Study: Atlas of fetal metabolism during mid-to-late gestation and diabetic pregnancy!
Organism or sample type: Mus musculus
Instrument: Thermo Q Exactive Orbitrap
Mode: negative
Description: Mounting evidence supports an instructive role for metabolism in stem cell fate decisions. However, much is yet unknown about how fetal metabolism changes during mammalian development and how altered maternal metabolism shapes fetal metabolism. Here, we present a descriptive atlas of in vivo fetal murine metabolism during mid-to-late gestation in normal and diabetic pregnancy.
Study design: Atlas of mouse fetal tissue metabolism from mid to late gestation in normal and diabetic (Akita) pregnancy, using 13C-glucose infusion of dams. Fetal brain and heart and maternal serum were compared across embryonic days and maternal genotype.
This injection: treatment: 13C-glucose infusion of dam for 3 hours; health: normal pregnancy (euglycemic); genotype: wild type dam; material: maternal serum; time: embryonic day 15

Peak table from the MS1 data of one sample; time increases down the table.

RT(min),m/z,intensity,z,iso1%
3.86,339.9814,1.3e5,1,11
3.86,373.0523,1.1e5,-,-
3.86,103.0349,1.1e5,-,-
3.86,147.0645,9.4e4,-,-
3.86,190.0163,9.0e4,-,-
3.86,164.0564,6.8e4,-,-
3.86,187.9983,5.9e4,-,-
3.86,72.9915,5.4e4,-,-
3.86,353.0319,4.5e4,-,-
3.86,103.0318,4.3e4,-,-
3.86,386.0379,3.6e4,-,-
3.86,385.1420,1.9e4,-,-
3.86,289.1392,1.7e4,-,-
3.86,107.0592,1.6e4,-,-
3.91,298.1046,2.0e5,1,12
3.91,185.0119,1.7e5,-,-
3.91,190.0704,1.0e5,1,17
3.91,100.0024,6.6e4,-,-
3.91,166.0397,5.4e4,-,-
3.91,208.9745,5.4e4,-,-
3.91,120.0108,4.3e4,-,-
3.91,167.0158,3.6e4,-,-
3.91,166.0314,2.9e4,-,-
3.91,198.0227,2.7e4,-,-
3.91,222.9902,2.2e4,-,-
3.91,417.9586,1.8e4,-,-
3.97,196.0269,5.5e5,-,-
3.97,103.0495,1.7e5,-,-
3.97,103.0115,1.1e5,-,-
3.97,433.0713,8.4e4,-,-
3.97,164.0925,6.2e4,-,-
3.97,179.0098,5.3e4,-,-
3.97,198.0337,3.6e4,-,-
3.97,203.0311,3.3e4,-,-
3.97,112.0387,2.8e4,-,-
3.97,210.0428,2.7e4,-,-
3.97,74.0230,2.6e4,-,-
3.97,193.0805,2.6e4,-,-
3.97,235.0712,2.1e4,-,-
3.97,208.0600,2.0e4,-,-
3.97,182.9759,1.9e4,-,-
4.02,183.0411,4.6e5,1,6
4.02,410.0855,3.8e5,1,19
4.02,103.0265,1.7e5,-,-
4.02,103.0664,1.3e5,-,-
4.02,103.0420,1.1e5,-,-
4.02,103.0413,7.2e4,-,-
4.02,164.0463,6.8e4,-,-
4.02,164.0772,5.4e4,-,-
4.02,296.0985,5.3e4,-,-
4.02,103.0457,5.0e4,-,-
4.02,165.9917,4.4e4,-,-
4.02,103.0430,4.2e4,-,-
4.02,377.1039,4.0e4,-,-
4.02,150.0213,3.8e4,-,-
4.02,105.0540,3.3e4,-,-
4.02,85.0027,2.6e4,-,-
4.02,103.0442,2.6e4,-,-
4.02,246.9603,2.4e4,-,-
4.02,137.0259,1.7e4,-,-
4.08,89.0118,4.1e5,-,-
4.08,272.9643,2.6e5,-,-
4.08,92.0222,2.2e5,-,-
4.08,256.9181,1.2e5,-,-
4.08,147.0434,1.1e5,-,-
4.08,292.1388,1.1e5,-,-
4.08,115.0020,8.3e4,-,-
4.08,274.9616,8.2e4,-,-
4.08,265.0430,5.8e4,-,-
4.08,163.0384,5.2e4,-,-
4.08,326.1230,4.9e4,-,-
4.08,185.5136,4.4e4,-,-
4.08,156.1012,4.2e4,-,-
4.08,165.9947,3.7e4,-,-
4.08,258.9145,2.9e4,-,-
4.08,102.0366,2.7e4,-,-
4.08,165.0674,2.6e4,-,-
4.08,271.9603,2.5e4,-,-
4.08,137.9388,2.3e4,-,-
4.08,169.0602,1.9e4,-,-
4.12,201.0560,4.6e5,1,20
4.12,84.9496,3.8e5,-,-
4.12,89.0309,3.7e5,-,-
4.12,182.0524,2.4e5,-,-
4.12,103.0276,1.6e5,-,-
4.12,103.0655,1.2e5,-,-
4.12,200.0596,1.1e5,-,-
4.12,148.0597,1.0e5,-,-
4.12,164.0944,5.2e4,-,-
4.12,184.9328,4.0e4,-,-
4.12,164.0137,3.9e4,-,-
4.12,454.1479,3.2e4,-,-
4.12,216.0862,3.0e4,-,-
4.12,203.0698,3.0e4,-,-
4.12,353.1137,2.6e4,-,-
4.12,166.0403,2.6e4,-,-
4.12,298.1587,2.3e4,-,-
4.12,139.0496,2.0e4,-,-
4.17,329.0375,2.3e5,1,10
4.17,90.0360,2.0e5,-,-
